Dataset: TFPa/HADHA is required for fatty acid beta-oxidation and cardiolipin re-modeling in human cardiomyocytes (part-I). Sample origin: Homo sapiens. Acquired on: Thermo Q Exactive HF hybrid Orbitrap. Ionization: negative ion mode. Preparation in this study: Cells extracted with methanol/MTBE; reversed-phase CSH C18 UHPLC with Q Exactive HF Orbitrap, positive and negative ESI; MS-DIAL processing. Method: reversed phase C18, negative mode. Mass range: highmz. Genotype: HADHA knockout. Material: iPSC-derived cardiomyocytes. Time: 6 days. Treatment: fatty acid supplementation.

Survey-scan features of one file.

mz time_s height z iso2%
1500.005 38 1.6e5 1 48
1830.720 200 8.0e5 1 28
1455.526 200 3.7e5 1 43
1813.719 201 1.2e6 1 72
1827.734 201 8.5e5 1 -
1213.552 201 1.9e5 1 38
1803.690 201 4.5e5 1 104
1559.980 215 1.5e5 1 -
1537.998 215 2.2e5 1 -
1588.014 215 6.3e5 1 -
1609.995 215 4.4e5 1 60
1585.992 217 4.3e5 1 -
1613.012 217 2.3e5 1 91
1590.025 217 8.7e5 1 46
1540.013 218 6.1e6 1 47
1561.994 218 1.3e6 1 -
1644.000 218 1.8e5 1 64
1233.713 226 8.0e5 1 28
1209.669 226 2.3e5 1 60
1315.717 226 1.6e5 1 25
1219.697 226 1.6e5 1 25
1513.995 230 2.5e5 1 52
1492.014 231 4.6e5 1 44
1542.029 231 1.1e6 1 46
1564.010 231 5.0e5 1 -
1592.044 231 9.4e5 1 -
1614.026 231 4.1e5 1 62
1619.062 231 2.2e5 1 21
1590.021 233 3.7e5 1 -
1617.043 233 2.4e5 1 -
1594.057 234 1.2e6 1 51
1518.028 234 7.2e5 1 47
1544.043 235 2.5e7 1 47
1566.024 235 2.3e6 1 -
1648.030 235 3.0e5 1 52
1544.281 235 1.5e5 1 49
1642.014 235 1.5e5 1 48
1580.028 235 2.6e5 1 47
1588.004 235 1.5e5 1 -
1652.025 237 5.8e5 1 -
1654.037 238 4.9e5 1 -
1716.044 238 5.3e6 1 54
1630.043 238 3.8e6 1 50
1570.055 238 7.5e5 1 48
1666.028 238 2.8e5 1 -
1680.058 238 2.1e5 1 -
1738.024 238 1.4e6 1 51
1820.027 238 2.1e5 1 61
1551.995 238 1.6e5 1 42
1742.058 240 1.4e6 1 53
1764.040 240 4.9e5 1 55
1692.043 240 4.9e5 1 47
1714.025 240 1.7e5 1 -
1678.040 240 1.5e5 1 -
1718.059 241 2.8e6 1 56
1656.058 241 1.2e6 1 53
1633.061 241 7.0e5 1 21
1708.081 241 5.1e5 - -
1741.044 241 4.3e5 - -
1668.043 241 4.3e5 1 41
1606.040 241 2.3e5 1 46
1773.091 241 1.7e5 - -
1768.075 242 8.2e6 1 58
1682.075 242 4.2e6 1 56
1596.073 242 1.4e6 1 49
1790.055 242 1.3e6 1 60
1706.073 242 8.7e5 1 -
1620.073 242 4.8e5 1 51
1872.059 242 1.7e5 1 65
1704.056 242 2.6e5 1 -
1604.026 242 2.2e5 1 -
1709.086 242 2.0e5 1 10
1518.027 242 1.4e5 1 35
1558.068 243 1.4e5 1 48
1643.038 243 1.5e5 1 -
1745.079 244 3.4e5 1 21
1766.058 244 1.7e5 1 -
1721.081 245 2.6e5 1 22
1496.043 249 2.7e5 1 37
1608.058 249 2.1e5 1 50
1630.040 249 1.6e5 1 77
1448.071 249 1.5e5 1 41
1494.028 249 1.5e5 1 -
1518.024 249 1.4e5 1 -
1311.701 252 1.6e5 1 32
1548.075 253 1.1e7 1 45
1660.091 253 9.1e5 1 54
1522.059 253 5.5e5 1 48
1261.740 253 3.4e5 1 29
1546.058 253 3.3e5 1 -
1954.275 253 3.1e5 1 66
1682.072 253 2.7e5 1 65
1598.089 253 1.6e5 1 47
1976.257 253 1.5e5 1 83
1570.055 254 1.2e6 1 -
1644.096 254 3.9e5 1 55
1652.061 254 1.7e5 1 59
1241.738 255 2.6e5 1 -
1672.075 262 1.0e6 1 39
1671.070 262 5.3e5 - -
